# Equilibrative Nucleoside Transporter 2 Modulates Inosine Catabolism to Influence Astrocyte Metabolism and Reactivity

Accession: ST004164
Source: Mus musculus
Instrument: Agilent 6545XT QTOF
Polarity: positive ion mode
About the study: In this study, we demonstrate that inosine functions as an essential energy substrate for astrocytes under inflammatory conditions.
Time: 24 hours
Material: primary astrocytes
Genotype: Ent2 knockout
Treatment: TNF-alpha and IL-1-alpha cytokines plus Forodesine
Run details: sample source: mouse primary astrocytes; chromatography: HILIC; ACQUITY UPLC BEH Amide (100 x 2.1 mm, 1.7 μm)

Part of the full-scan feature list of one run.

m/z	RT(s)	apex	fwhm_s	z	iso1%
266.096	248	3.9e2	3	-	-
403.134	249	1.1e3	7	-	-
340.966	249	3.8e2	4	-	-
86.060	251	4.3e2	9	-	-
269.233	252	7.5e2	16	-	-
102.091	252	5.6e2	5	-	-
136.062	252	4.3e2	7	-	-
56.049	252	3.6e2	11	-	-
129.102	252	3.1e2	4	-	-
358.216	252	1.0e3	10	-	-
244.901	252	7.8e2	4	-	-
228.927	252	7.2e2	4	-	-
437.302	252	4.3e2	11	-	-
200.912	252	3.7e2	2	-	-
276.191	253	1.5e3	5	-	-
375.098	253	4.9e2	11	-	-
169.133	253	4.2e2	13	-	-
429.239	253	3.8e2	8	-	-
227.186	253	3.7e2	38	-	-
195.003	253	5.9e2	6	-	-
100.076	253	5.8e2	9	-	-
238.044	253	3.7e2	5	-	-
125.071	253	3.4e2	5	-	-
81.070	254	4.2e2	11	-	-
210.196	254	2.8e2	5	-	-
123.081	254	4.4e2	11	-	-
560.090	255	4.5e2	4	-	-
254.019	255	2.6e2	3	-	-
124.087	255	8.1e2	27	-	-
261.053	255	5.0e2	3	-	-
116.107	255	4.4e2	10	-	-
276.144	255	3.4e2	4	-	-
201.103	255	3.3e2	9	-	-
159.077	255	3.2e2	3	-	-
253.202	255	3.0e2	5	-	-
578.063	255	2.7e2	2	-	-
576.064	256	1.2e3	4	-	-
276.000	256	6.2e2	6	-	-
423.099	256	4.1e2	2	-	-
252.904	256	4.0e2	3	-	-
113.071	256	3.9e2	4	-	-
291.974	256	9.3e2	6	-	-
91.054	256	3.4e2	8	-	-
356.777	256	3.3e2	12	-	-
90.111	257	2.7e2	4	-	-
556.216	257	5.5e2	5	-	-
314.786	257	5.0e2	19	-	-
332.146	257	3.9e2	4	-	-
129.102	257	3.5e2	3	-	-
298.813	258	9.8e2	36	-	-
128.126	258	6.7e2	59	-	-
213.208	258	3.7e2	10	-	-
121.064	258	3.3e2	10	-	-
130.142	258	1.5e3	74	-	-
82.052	258	4.2e2	9	-	-
189.124	258	3.3e2	3	-	-
223.977	258	3.3e2	4	-	-
354.779	259	8.7e2	15	-	-
176.037	259	5.9e2	3	-	-
165.054	259	4.3e2	35	-	-
460.743	259	2.7e2	4	-	-
405.208	260	1.2e3	6	-	-
322.107	260	8.8e2	4	-	-
300.812	260	4.2e2	12	-	-
370.753	260	4.1e2	11	-	-
422.749	260	3.0e2	9	-	-
476.716	261	3.4e2	6	-	-
90.110	262	2.5e2	2	-	-
588.188	263	3.6e2	5	-	-
288.118	263	4.3e2	2	-	-
404.777	264	5.0e2	14	-	-
438.722	264	2.5e2	4	-	-
381.079	264	7.2e2	5	-	-
436.724	264	6.1e2	34	-	-
75.092	264	4.1e2	14	-	-
85.028	264	2.8e2	3	-	-
56.050	265	3.4e2	3	-	-
138.066	266	5.6e2	18	-	-
113.115	267	9.9e2	21	-	-
77.038	267	3.5e2	5	-	-
223.977	267	3.1e2	6	-	-
88.039	268	3.3e2	2	-	-
186.197	268	3.5e2	10	-	-
79.054	268	3.3e2	4	-	-
121.101	268	2.5e2	4	-	-
172.181	269	9.2e2	23	-	-
215.139	269	9.0e2	6	-	-
483.037	269	8.4e2	3	-	-
290.134	269	7.3e2	3	-	-
225.207	269	6.7e2	14	-	-
348.068	269	1.0e3	3	-	-
219.025	269	9.3e2	3	-	-
499.010	269	9.1e2	4	-	-
392.058	269	7.6e2	3	-	-
429.239	269	4.0e2	17	-	-
213.208	269	3.1e2	9	-	-
262.128	270	1.2e3	4	-	-
294.057	270	6.9e2	3	-	-
481.021	270	5.9e2	4	-	-
520.992	270	5.1e2	3	-	-
308.091	270	4.3e2	3	-	-
536.965	270	4.2e2	2	-	-
200.095	270	4.0e2	6	-	-
210.196	270	3.8e2	29	-	-
108.080	270	2.7e2	3	-	-
496.995	270	6.7e2	4	-	-
292.042	270	5.1e2	4	-	-
518.977	271	5.4e2	3	-	-
534.950	271	3.8e2	2	-	-
207.998	272	1.2e3	3	-	-
414.988	272	9.3e2	3	-	-
131.033	272	5.7e2	3	-	-
113.023	272	5.5e2	4	-	-
186.016	272	5.5e2	2	-	-
192.025	272	4.8e2	3	-	-
296.116	272	4.7e2	4	-	-
247.953	272	4.3e2	3	-	-
185.175	272	4.1e2	5	-	-
259.113	272	3.9e2	5	-	-
430.963	272	1.4e3	3	-	-
241.130	272	1.1e3	5	-	-
446.936	272	8.6e2	3	-	-
452.944	272	6.4e2	4	-	-
57.034	272	5.6e2	4	-	-
637.951	272	5.3e2	2	-	-
653.925	272	4.7e2	2	-	-
436.969	272	3.0e2	3	-	-
229.980	273	1.1e3	4	-	-
468.918	273	9.2e2	4	-	-
375.098	273	7.9e2	6	-	-
263.926	273	5.0e2	4	-	-
675.908	273	4.4e2	2	-	-
484.891	273	3.5e2	3	-	-
112.099	273	3.2e2	6	-	-
177.124	273	2.8e2	5	-	-
666.128	274	3.1e2	2	-	-
129.102	274	9.6e2	9	-	-
140.126	275	3.2e2	4	-	-
354.779	275	4.9e2	2	-	-
282.839	275	4.4e2	2	-	-
338.805	276	4.5e2	2	-	-
108.080	276	3.2e2	12	-	-
143.154	276	5.7e2	66	-	-
100.076	277	5.0e2	16	-	-
159.149	277	4.0e2	4	-	-
418.905	278	3.7e2	2	-	-
347.084	278	9.9e2	4	-	-
215.964	278	7.5e2	5	-	-
74.024	278	5.9e2	2	-	-
424.913	278	5.6e2	2	-	-
402.930	278	5.6e2	2	-	-
440.886	278	3.9e2	2	-	-
247.912	279	1.5e3	4	-	-
209.956	279	6.4e2	3	-	-
88.039	279	6.1e2	3	-	-
386.957	279	4.0e2	2	-	-
193.982	279	3.5e2	3	-	-
249.910	279	2.9e2	3	-	-
111.080	279	4.4e2	39	-	-
110.096	280	1.2e3	67	-	-
140.126	280	3.8e2	11	-	-
198.087	280	5.5e2	4	-	-
181.109	281	1.0e3	5	-	-
82.065	281	1.0e3	75	-	-
55.054	281	7.1e2	16	-	-
210.087	281	8.7e2	5	-	-
95.060	281	6.6e2	7	-	-
135.044	282	3.0e2	4	-	-
245.113	283	1.2e3	3	-	-
99.099	283	6.6e2	57	-	-
162.076	283	6.4e2	4	-	-
200.094	283	3.4e2	3	-	-
91.054	283	3.2e2	10	-	-
156.102	283	1.1e3	5	-	-
73.085	283	1.0e3	58	-	-
156.149	283	7.2e2	74	-	-
225.131	284	5.7e2	94	-	-
153.091	284	2.9e2	4	-	-
288.288	284	2.8e2	7	-	-
139.076	285	3.2e2	3	-	-
338.805	286	5.9e2	24	-	-
103.955	286	4.7e2	17	-	-
79.054	286	4.1e2	19	-	-
322.831	287	4.3e2	8	-	-
436.724	287	3.6e2	7	-	-
162.899	287	5.4e2	26	-	-
354.779	287	5.3e2	23	-	-
122.097	287	4.5e2	28	-	-
123.055	287	3.1e2	19	-	-
178.873	288	9.9e2	28	-	-
298.813	288	8.8e2	9	-	-
249.108	288	8.1e2	3	-	-
130.050	288	4.3e2	10	-	-
120.065	288	6.2e2	4	-	-
266.865	289	4.0e2	5	-	-
112.076	289	2.8e2	5	-	-
125.107	290	1.1e3	77	-	-
119.088	290	2.4e2	3	-	-
107.086	290	2.5e2	5	-	-
447.985	291	6.6e2	3	-	-
